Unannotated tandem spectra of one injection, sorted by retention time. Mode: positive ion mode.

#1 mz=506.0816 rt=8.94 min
265.9884 25
283.9989 26
291.0381 12
303.0378 5
319.0150 100
337.0254 32
435.0444 8
460.0943 4
506.0820 65

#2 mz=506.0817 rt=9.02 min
265.9885 25
283.9991 27
291.0383 12
303.0380 6
319.0151 100
337.0256 35
435.0444 8
460.0937 5
506.0822 72

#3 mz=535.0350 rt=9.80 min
142.0684 10
144.0841 7
183.9512 8
188.0740 83
201.9622 5
259.9699 5
260.9775 4
293.9580 18
301.9804 31
302.9883 100
347.9686 12
348.9761 44
535.0352 47

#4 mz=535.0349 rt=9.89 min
142.0686 6
144.0842 8
183.9518 6
188.0740 74
278.9888 5
293.9575 16
301.9805 30
302.9882 100
319.9911 5
347.9687 10
348.9761 46
535.0352 42

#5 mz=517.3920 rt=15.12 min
197.0117 8
198.9912 8
213.0066 19
214.9860 43
225.0429 6
229.0016 100
230.9810 15
232.9965 11
239.0585 9
241.0379 8
247.0122 16
255.0536 14
257.0327 20
517.3930 60

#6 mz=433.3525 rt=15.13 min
153.0035 27
155.0191 18
171.0141 100
179.0556 15
197.0661 42
433.3533 30

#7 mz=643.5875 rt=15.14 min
137.0088 5
153.0035 34
155.0191 20
171.0141 100
391.3060 17
407.3008 9
643.5878 25

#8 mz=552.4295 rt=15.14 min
197.0115 6
198.9906 5
213.0066 14
214.9861 22
225.0430 5
229.0016 60
230.9809 9
232.9973 7
239.0584 8
241.0379 6
247.0123 10
255.0536 10
257.0327 17
517.3927 100

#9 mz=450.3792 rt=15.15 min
153.0034 27
155.0186 14
171.0141 100
179.0555 18
197.0662 62
391.3052 6
415.3427 8
433.3531 92

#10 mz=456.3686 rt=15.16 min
137.0085 5
153.0035 29
155.0191 19
171.0141 100
179.0555 16
197.0661 42
391.3064 4
433.3530 28

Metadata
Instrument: Q Exactive
Sample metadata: run type: blank
Dataset: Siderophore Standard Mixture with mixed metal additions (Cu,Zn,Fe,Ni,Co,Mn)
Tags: metal addition, siderophore, ionophore, copper, iron, zinc
MassIVE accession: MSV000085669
